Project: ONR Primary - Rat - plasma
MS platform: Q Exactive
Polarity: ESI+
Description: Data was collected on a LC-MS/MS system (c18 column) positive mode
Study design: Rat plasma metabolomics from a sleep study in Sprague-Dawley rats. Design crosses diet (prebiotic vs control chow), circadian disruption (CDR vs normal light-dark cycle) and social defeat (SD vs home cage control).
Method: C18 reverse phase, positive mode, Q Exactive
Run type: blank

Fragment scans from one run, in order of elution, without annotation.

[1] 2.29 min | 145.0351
mass 84.960, h 1069; mass 97.008, h 1008; mass 121.966, h 1021; mass 122.019, h 10000

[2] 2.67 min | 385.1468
mass 85.891, h 500; mass 102.091, h 1229; mass 138.913, h 544; mass 220.133, h 1215; mass 385.147, h 10000

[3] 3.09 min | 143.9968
mass 78.997, h 513; mass 84.960, h 10000; mass 97.008, h 2410; mass 102.970, h 2450; mass 120.023, h 6128; mass 120.981, h 1382
mass 121.966, h 1687; mass 122.019, h 9678

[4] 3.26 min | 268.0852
mass 166.922, h 562; mass 227.060, h 4548; mass 245.070, h 10000; mass 263.079, h 4780

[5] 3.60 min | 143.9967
mass 56.965, h 421; mass 62.929, h 445; mass 79.018, h 1829; mass 84.960, h 8149; mass 88.023, h 1234; mass 97.008, h 2620
mass 102.970, h 1735; mass 120.024, h 5776; mass 120.981, h 1044; mass 121.966, h 1848; mass 122.019, h 10000

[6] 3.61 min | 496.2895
mass 55.934, h 501; mass 60.956, h 534; mass 75.913, h 508; mass 244.235, h 649; mass 300.194, h 1077; mass 332.221, h 3901
mass 357.930, h 613; mass 496.291, h 10000

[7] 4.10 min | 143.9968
mass 60.958, h 627; mass 62.929, h 451; mass 79.018, h 1175; mass 84.960, h 7290; mass 88.023, h 553; mass 97.008, h 2180
mass 102.970, h 1744; mass 120.024, h 4534; mass 120.981, h 840; mass 121.966, h 2394; mass 122.019, h 10000

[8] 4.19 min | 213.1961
mass 88.076, h 1068; mass 90.903, h 1053; mass 131.930, h 3401; mass 141.001, h 362; mass 149.940, h 10000; mass 167.951, h 364
mass 172.956, h 475; mass 213.197, h 1956

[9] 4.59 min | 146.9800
mass 64.928, h 1740; mass 90.948, h 304; mass 105.954, h 599; mass 122.019, h 1393; mass 123.023, h 541; mass 123.964, h 10000
mass 124.015, h 3127; mass 130.029, h 465; mass 146.981, h 383

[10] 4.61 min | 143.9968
mass 60.958, h 835; mass 62.929, h 906; mass 79.018, h 1685; mass 84.960, h 6426; mass 88.023, h 1110; mass 97.008, h 1858
mass 102.970, h 1426; mass 103.956, h 479; mass 120.024, h 3840; mass 120.981, h 724; mass 121.966, h 6519; mass 122.019, h 10000

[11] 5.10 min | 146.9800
mass 64.928, h 1683; mass 105.954, h 941; mass 122.019, h 668; mass 123.964, h 10000; mass 124.015, h 2014

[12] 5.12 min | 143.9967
mass 56.965, h 311; mass 60.958, h 670; mass 62.929, h 1854; mass 70.013, h 600; mass 79.018, h 2722; mass 84.960, h 5571
mass 88.023, h 2139; mass 97.008, h 1581; mass 102.971, h 1111; mass 103.955, h 970; mass 120.024, h 2683; mass 120.965, h 694
mass 120.981, h 759; mass 121.966, h 9551; mass 122.019, h 10000

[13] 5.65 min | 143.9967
mass 60.958, h 555; mass 62.929, h 1752; mass 79.018, h 1976; mass 84.960, h 4248; mass 88.023, h 1190; mass 97.008, h 1274
mass 102.970, h 855; mass 103.955, h 994; mass 120.024, h 1475; mass 120.965, h 680; mass 121.966, h 10000; mass 122.019, h 6050

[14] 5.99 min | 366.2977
mass 80.948, h 917; mass 148.892, h 726; mass 277.179, h 679; mass 366.297, h 10000

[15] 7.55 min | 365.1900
mass 144.959, h 572; mass 210.142, h 544; mass 279.104, h 925; mass 281.120, h 3079; mass 283.132, h 693; mass 297.116, h 614
mass 299.130, h 3679; mass 301.145, h 10000; mass 319.157, h 7451; mass 337.164, h 747; mass 340.030, h 501

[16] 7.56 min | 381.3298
mass 71.010, h 489; mass 129.048, h 2092; mass 145.043, h 2197; mass 381.335, h 10000

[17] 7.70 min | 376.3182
mass 51.180, h 174; mass 59.308, h 205; mass 64.834, h 211; mass 94.183, h 218; mass 104.437, h 238; mass 152.672, h 303
mass 199.402, h 241; mass 206.425, h 259; mass 376.318, h 10000

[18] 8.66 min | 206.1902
mass 80.948, h 507; mass 113.964, h 591; mass 114.966, h 235; mass 115.964, h 3638; mass 116.053, h 211; mass 116.972, h 226
mass 121.089, h 186; mass 131.975, h 339; mass 133.975, h 1208; mass 162.128, h 173; mass 165.991, h 342; mass 184.002, h 493
mass 206.190, h 10000

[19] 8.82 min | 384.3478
mass 80.948, h 2445; mass 90.055, h 10000; mass 95.086, h 427; mass 177.026, h 476

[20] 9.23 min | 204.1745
mass 72.937, h 1042; mass 90.948, h 305; mass 113.964, h 10000; mass 131.974, h 4648; mass 154.990, h 806; mass 204.175, h 3071

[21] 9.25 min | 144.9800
mass 62.929, h 2087; mass 103.956, h 1066; mass 121.966, h 10000; mass 144.982, h 331

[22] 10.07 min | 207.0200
mass 115.964, h 10000; mass 116.972, h 709; mass 133.975, h 3967; mass 165.991, h 683; mass 184.002, h 1462

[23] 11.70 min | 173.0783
mass 149.940, h 2649; mass 173.078, h 10000

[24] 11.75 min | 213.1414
mass 90.903, h 1326; mass 129.048, h 2345; mass 131.027, h 729; mass 131.930, h 3821; mass 145.043, h 3726; mass 149.940, h 10000
mass 167.951, h 944; mass 172.957, h 332; mass 179.099, h 323; mass 195.131, h 1948; mass 197.111, h 659; mass 213.142, h 9116

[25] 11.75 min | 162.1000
mass 111.968, h 657; mass 112.888, h 482; mass 121.076, h 1104; mass 122.071, h 686; mass 122.084, h 852; mass 135.091, h 1914
mass 162.102, h 10000

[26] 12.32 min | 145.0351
mass 62.929, h 558; mass 84.960, h 1227; mass 97.008, h 964; mass 102.970, h 303; mass 121.966, h 2773; mass 122.019, h 10000
